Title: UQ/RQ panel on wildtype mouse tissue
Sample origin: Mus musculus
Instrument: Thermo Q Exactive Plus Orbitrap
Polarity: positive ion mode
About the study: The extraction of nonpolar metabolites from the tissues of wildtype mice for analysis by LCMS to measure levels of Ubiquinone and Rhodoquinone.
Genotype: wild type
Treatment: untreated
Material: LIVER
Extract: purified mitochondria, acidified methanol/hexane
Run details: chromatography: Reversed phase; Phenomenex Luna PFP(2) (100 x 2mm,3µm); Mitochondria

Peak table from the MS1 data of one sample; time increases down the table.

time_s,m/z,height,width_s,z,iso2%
265,812.648,3.0e4,6,-,-
265,631.485,3.0e4,2,-,-
265,765.501,2.7e4,2,-,-
265,928.752,2.4e4,9,-,-
265,633.409,2.4e4,4,-,-
265,968.763,2.3e4,4,-,-
265,932.700,2.3e4,4,-,-
265,671.557,2.3e4,6,-,-
266,922.710,5.6e4,3,-,-
266,780.677,4.4e4,7,-,-
266,887.644,4.2e4,4,-,-
266,797.657,2.8e4,7,-,-
266,841.692,2.4e4,6,-,-
266,626.569,2.1e4,3,-,-
266,711.453,7.5e4,3,-,-
266,886.622,5.6e4,3,-,-
266,736.630,4.2e4,8,1,-
266,796.674,3.9e4,9,-,-
266,824.680,3.8e4,3,-,-
266,628.410,3.6e4,4,-,-
266,942.712,3.3e4,10,-,-
266,923.194,2.4e4,5,-,-
266,795.667,2.0e4,2,-,-
267,699.409,4.6e4,2,-,-
267,757.610,4.3e4,9,-,-
267,909.711,4.0e4,4,-,-
267,698.553,3.7e4,6,-,-
267,850.705,3.3e4,7,-,-
267,781.522,2.2e4,4,-,-
267,711.561,2.2e4,4,-,-
267,610.355,5.1e4,2,-,-
267,672.390,5.1e4,2,-,-
267,670.537,3.5e4,7,-,-
267,754.501,3.2e4,5,-,-
267,702.548,3.1e4,4,-,-
267,669.412,1.9e4,2,-,-
269,638.583,5.7e4,5,-,-
269,754.664,3.8e4,7,-,-
269,795.689,3.8e4,4,-,-
269,962.765,2.0e4,6,-,-
269,874.621,8.5e4,3,1,-
269,864.714,7.3e4,2,-,-
269,738.640,5.7e4,13,-,-
269,722.626,5.3e4,9,1,-
269,678.595,4.9e4,16,1,-
269,620.537,4.8e4,8,-,-
269,637.578,4.4e4,10,-,-
269,778.665,4.1e4,7,-,-
269,704.627,3.8e4,4,-,-
269,751.662,3.6e4,6,-,-
269,605.541,3.5e4,8,-,-
269,692.611,3.0e4,5,-,-
269,753.648,2.7e4,4,-,-
269,697.620,2.6e4,6,-,-
270,846.628,7.4e4,3,-,-
270,802.602,7.0e4,8,-,-
270,752.659,6.9e4,5,-,-
270,892.722,3.9e4,4,-,-
270,744.451,2.0e4,4,-,-
271,847.619,5.8e4,2,-,-
271,743.433,5.7e4,4,-,-
271,809.582,5.5e4,4,-,-
271,793.554,4.9e4,3,-,-
271,637.391,4.6e4,3,-,-
271,698.566,4.2e4,2,-,-
271,820.701,3.3e4,6,-,-
271,879.591,3.2e4,7,-,-
271,965.727,3.0e4,10,-,-
271,915.701,8.6e4,6,-,-
271,891.694,8.2e4,6,-,-
271,885.693,8.1e4,7,-,-
271,717.551,8.0e4,8,-,-
271,774.607,7.8e4,4,-,-
271,629.555,7.6e4,4,-,-
271,801.650,7.6e4,5,-,-
271,843.674,7.5e4,3,-,-
271,868.706,7.4e4,8,-,-
271,743.614,7.1e4,10,-,-
271,883.684,7.0e4,7,1,-
271,755.587,6.9e4,4,-,-
271,935.712,6.3e4,7,-,-
271,907.682,6.2e4,11,-,-
271,732.544,6.0e4,7,-,-
271,859.685,5.9e4,11,-,-
271,756.606,5.6e4,6,-,-
271,817.466,5.5e4,4,1,-
271,630.619,5.3e4,6,-,-
271,671.462,5.3e4,4,-,-
271,747.572,5.2e4,4,-,-
271,879.765,5.0e4,9,-,-
271,974.740,4.9e4,5,1,-
271,693.538,4.8e4,4,-,-
271,971.751,4.6e4,9,1,89
271,791.544,4.4e4,6,-,-
271,990.739,4.0e4,4,-,-
271,991.722,3.6e4,4,-,-
271,675.508,3.2e4,7,-,-
271,682.981,3.1e4,2,-,-
271,980.799,3.0e4,6,-,-
271,981.738,2.1e4,6,-,-
272,777.550,8.3e4,9,-,-
272,657.537,7.7e4,5,-,-
272,815.679,7.5e4,3,-,-
272,711.571,7.4e4,5,-,-
272,849.603,6.9e4,6,-,-
272,874.778,6.6e4,5,1,-
272,933.698,6.3e4,7,1,-
272,910.725,6.3e4,7,-,-
272,762.631,6.2e4,5,-,-
272,927.737,6.1e4,10,-,-
272,842.673,6.0e4,6,-,-
272,775.581,6.0e4,13,-,-
272,925.722,5.9e4,4,-,-
272,734.554,5.7e4,4,-,-
272,945.733,5.5e4,11,-,-
272,900.779,5.4e4,4,-,-
272,924.763,5.3e4,10,-,-
272,967.728,4.9e4,6,-,-
272,805.604,4.7e4,4,-,-
272,991.736,4.2e4,6,1,-
272,908.698,4.2e4,3,-,-
272,926.747,4.0e4,5,-,-
272,983.735,3.5e4,5,1,67
272,900.662,2.9e4,14,-,-
272,704.611,2.6e4,10,-,-
272,989.733,2.4e4,7,-,-
272,763.524,8.5e4,7,-,-
272,629.372,6.8e4,2,-,-
272,827.655,5.4e4,6,-,-
272,726.598,5.1e4,7,-,-
272,853.735,5.0e4,7,-,-
272,882.671,4.8e4,4,-,-
272,996.791,3.1e4,6,-,-
272,697.568,2.8e4,2,-,-
272,653.547,2.5e4,4,-,-
272,988.731,2.2e4,11,-,-
273,812.508,7.8e4,4,1,-
273,695.567,7.8e4,4,-,-
273,867.705,7.8e4,9,-,-
273,826.666,6.3e4,7,-,-
273,776.561,6.2e4,5,-,-
273,718.529,5.1e4,6,-,-
273,876.796,5.0e4,4,-,-
273,958.736,4.8e4,6,-,-
273,874.615,3.9e4,3,-,-
273,855.703,3.8e4,9,-,-
273,613.605,3.5e4,4,-,-
273,950.810,3.0e4,4,-,-
273,876.646,2.7e4,9,-,-
273,651.621,2.6e4,3,-,-
273,677.598,2.0e4,7,-,-
274,628.499,7.6e4,5,-,-
274,916.675,7.2e4,2,-,-
274,752.677,6.7e4,9,-,-
274,852.713,6.7e4,4,-,-
274,952.771,6.4e4,9,1,-
274,825.626,6.3e4,4,-,-
274,664.607,6.2e4,6,-,-
274,708.638,6.1e4,6,-,-
274,742.613,5.1e4,6,-,-
274,727.605,5.0e4,3,-,-
274,682.621,4.4e4,6,-,-
274,681.618,4.1e4,9,-,-
274,753.666,3.5e4,7,-,-
274,679.599,2.7e4,2,-,-
274,647.585,2.3e4,8,-,-
274,725.657,2.0e4,3,-,-
274,621.581,1.9e4,6,-,-
274,666.617,5.1e4,10,-,-
274,694.630,4.5e4,6,-,-
274,878.752,3.5e4,7,-,-
274,649.594,3.5e4,3,-,-
274,606.557,3.5e4,5,-,-
275,621.410,8.3e4,4,1,-
275,866.732,5.6e4,10,-,-
275,656.567,5.2e4,4,-,-
275,857.682,5.0e4,5,-,-
275,622.582,4.5e4,7,1,-
275,707.640,4.3e4,4,-,-
275,956.848,4.2e4,4,1,-
275,723.484,3.3e4,2,-,-
275,850.766,3.1e4,4,-,-
275,955.756,2.9e4,6,-,-
275,779.682,2.6e4,6,-,-
275,638.431,2.5e4,3,-,-
275,851.751,2.5e4,3,-,-
275,613.515,2.1e4,4,-,-
275,764.667,7.3e4,5,-,-
275,754.627,6.2e4,4,-,-
275,722.647,5.0e4,10,1,99
275,650.617,4.7e4,9,-,-
275,834.725,4.5e4,4,-,-
275,734.533,4.5e4,3,-,-
275,978.799,4.2e4,3,-,-
275,938.760,4.0e4,6,-,-
275,616.462,2.6e4,3,-,-
275,877.759,2.1e4,4,-,-
276,960.778,7.3e4,6,-,-
276,840.661,7.0e4,8,-,-
276,663.589,5.3e4,4,-,-
276,702.545,3.2e4,4,-,-
276,977.784,3.1e4,5,-,-
276,670.432,2.2e4,2,-,-
276,651.610,2.0e4,2,-,-
276,677.472,2.0e4,4,-,-
277,668.613,3.2e4,4,-,-
277,785.573,8.2e4,6,-,-
277,822.712,7.3e4,7,-,-
277,689.629,3.0e4,4,-,-
278,780.677,8.0e4,7,-,-
278,667.589,7.4e4,3,-,-
278,614.547,7.2e4,2,-,-
278,688.605,6.3e4,6,-,-
278,821.688,4.9e4,6,-,-
278,690.622,2.1e4,7,-,-
278,876.780,1.9e4,2,-,-
279,758.564,8.1e4,4,1,-
279,657.478,7.9e4,4,-,-
279,810.576,7.8e4,3,-,-
279,621.974,6.4e4,2,1,-
279,811.592,6.0e4,7,-,-
279,638.590,5.8e4,4,-,-
279,944.740,5.1e4,5,-,-
279,634.982,4.6e4,3,1,-
279,617.502,4.1e4,3,-,-
279,930.735,3.7e4,4,-,-
279,829.679,3.6e4,4,-,-
279,902.702,2.5e4,4,-,-
279,810.712,2.4e4,2,-,-
279,922.741,6.9e4,4,1,-
279,613.616,6.7e4,12,-,-
279,634.451,6.5e4,37,-,-
279,863.614,6.2e4,16,-,-
279,747.557,5.6e4,4,-,-
279,943.724,5.3e4,4,-,-
279,915.690,5.0e4,4,-,-
279,928.763,4.9e4,7,-,-
279,880.766,4.6e4,6,-,-
279,742.630,4.4e4,2,-,-
279,933.690,4.2e4,6,-,-
279,969.743,4.0e4,5,-,-
279,971.740,3.9e4,5,-,-
279,661.493,3.7e4,4,-,-
279,926.786,3.6e4,2,-,-
279,851.620,3.4e4,4,-,-
279,716.539,2.9e4,4,-,-
279,795.691,2.7e4,6,-,-
279,632.633,2.5e4,6,-,-
280,629.566,6.5e4,5,-,-
280,937.740,5.5e4,5,1,-
280,748.558,5.2e4,9,-,-
280,773.446,4.3e4,7,-,-
280,982.791,2.4e4,6,-,-
280,872.722,8.3e4,3,-,-
280,725.497,8.0e4,5,-,-
280,625.478,7.0e4,3,-,-
280,767.537,3.5e4,15,-,-
280,651.548,2.3e4,5,-,-
281,934.733,7.3e4,12,-,-
281,796.542,5.2e4,7,-,-
281,777.569,4.8e4,4,-,-
281,857.336,3.5e4,4,-,-
282,721.501,8.8e4,7,-,-
282,789.509,6.3e4,6,-,-
282,811.349,5.7e4,5,1,-
282,780.556,5.5e4,7,-,-
282,807.561,4.7e4,4,1,-
282,850.375,4.6e4,4,-,-
282,756.352,4.0e4,4,-,-
282,670.412,3.9e4,3,-,-
282,608.498,3.4e4,10,-,-
282,842.509,2.6e4,4,-,-
282,710.384,2.6e4,4,-,-
282,664.019,8.0e4,5,-,-
282,708.768,7.9e4,5,1,-
282,835.681,7.8e4,4,-,-
282,752.949,7.4e4,2,-,-
282,691.417,6.9e4,2,-,-
282,713.433,6.7e4,3,-,-
282,633.416,6.2e4,5,-,-
282,810.362,6.1e4,4,-,-
282,681.677,5.9e4,4,-,-
282,798.677,5.9e4,5,-,-
282,681.287,5.7e4,4,-,-
282,790.540,5.6e4,6,-,-
282,649.436,5.4e4,4,-,-
282,662.956,4.8e4,4,-,-
282,770.574,4.4e4,4,-,-
282,855.333,4.1e4,3,-,-
282,744.560,3.9e4,3,-,-
282,662.442,2.8e4,4,-,-
282,605.410,2.1e4,5,-,-
283,845.611,8.3e4,7,1,-
283,840.656,7.6e4,5,-,-
283,753.953,7.5e4,2,-,-
283,841.659,6.7e4,5,-,-
283,980.802,5.5e4,5,-,-
283,702.620,5.1e4,5,-,-
283,852.382,4.9e4,4,-,-
283,672.523,4.8e4,4,-,-
283,944.729,4.7e4,12,-,-
283,928.749,4.4e4,4,-,-
283,600.471,4.1e4,308,-,-
283,765.381,3.8e4,3,-,-
283,637.532,3.2e4,4,-,-
283,900.716,3.0e4,7,-,-
283,643.369,2.7e4,8,-,-
283,606.385,2.2e4,3,-,-
283,669.421,1.9e4,5,-,-
283,861.615,7.7e4,8,-,-
283,734.650,7.7e4,7,1,-
283,776.556,7.2e4,5,-,-
283,768.550,6.2e4,4,1,-
283,908.704,6.0e4,10,-,-
283,844.652,4.6e4,5,-,-
283,714.496,3.8e4,7,-,-
283,742.618,3.6e4,4,-,-
284,849.592,4.5e4,7,-,-
284,616.464,3.6e4,12,-,-
285,936.772,8.3e4,7,-,-
285,842.667,5.7e4,5,-,-
285,870.705,4.2e4,6,-,-
285,818.696,4.0e4,3,-,-
285,938.759,3.9e4,7,-,-
285,927.743,3.5e4,4,-,-
285,887.703,2.5e4,2,-,-
285,760.208,2.5e4,2,-,-
285,608.587,2.0e4,4,-,-
285,696.581,2.0e4,4,-,-
285,600.559,7.3e4,6,-,-
285,601.561,5.1e4,4,-,-
285,605.519,4.3e4,4,-,-
285,926.763,3.8e4,5,-,-
285,952.777,3.8e4,7,-,-
285,918.702,3.8e4,3,-,-
285,614.489,3.3e4,5,-,-
285,983.739,3.3e4,4,-,-
285,873.688,3.0e4,4,-,-
285,613.471,2.1e4,3,-,-
286,658.603,7.3e4,2,1,25
286,784.661,5.0e4,5,-,-
286,716.654,4.9e4,4,-,-
286,957.730,4.8e4,6,1,-
286,933.710,4.2e4,5,-,-
286,799.680,3.8e4,8,-,-
286,820.721,2.9e4,8,-,-
286,717.638,2.7e4,3,1,-
286,797.668,2.5e4,6,-,-
286,726.608,2.1e4,2,-,-
286,779.689,1.9e4,6,-,-
286,957.719,5.1e4,6,-,-
286,659.496,4.5e4,4,-,-
286,785.661,4.4e4,5,-,-
286,789.644,3.4e4,6,-,-
286,796.677,2.9e4,6,-,-
286,822.724,2.8e4,3,-,-
286,713.612,2.6e4,4,-,-
286,753.651,2.3e4,8,-,-
287,608.505,8.7e4,4,1,-
287,835.701,6.9e4,4,-,-
287,794.713,5.8e4,6,-,-
287,633.484,5.8e4,2,-,-
287,758.553,5.6e4,6,-,-
287,806.557,5.3e4,7,-,-
287,689.520,5.1e4,5,1,-
287,775.577,4.9e4,6,-,-
287,639.570,4.2e4,3,-,-
287,636.997,4.2e4,4,-,-
287,652.622,4.0e4,4,-,-
287,746.572,2.9e4,2,-,-
287,771.657,2.9e4,6,-,-
287,948.770,2.3e4,6,-,-
287,803.678,2.0e4,4,-,-
287,735.542,1.9e4,4,-,-
288,748.681,8.6e4,6,-,-
288,729.575,8.3e4,3,1,-
288,764.513,7.1e4,4,1,-
288,915.715,6.3e4,4,-,-
288,747.569,5.5e4,7,-,-
288,916.729,5.5e4,4,-,-
288,811.605,5.4e4,5,-,-
288,967.756,5.4e4,4,1,53
288,883.685,5.1e4,13,-,-
288,871.724,4.7e4,22,-,-
288,742.632,4.5e4,4,-,-
288,947.781,4.4e4,2,-,-
288,855.704,4.4e4,7,-,-
288,801.630,4.3e4,4,-,-
288,939.729,4.2e4,12,-,-
288,927.727,4.2e4,9,-,-
288,650.620,4.1e4,7,-,-
288,781.579,4.1e4,3,-,-
288,768.535,4.1e4,11,-,-
288,924.749,3.8e4,9,-,-
288,679.466,3.7e4,5,-,-
288,802.657,3.6e4,6,-,-
288,955.773,3.6e4,4,-,-
288,750.662,3.6e4,8,-,-
288,686.554,3.5e4,6,-,-
288,902.733,3.5e4,7,-,-
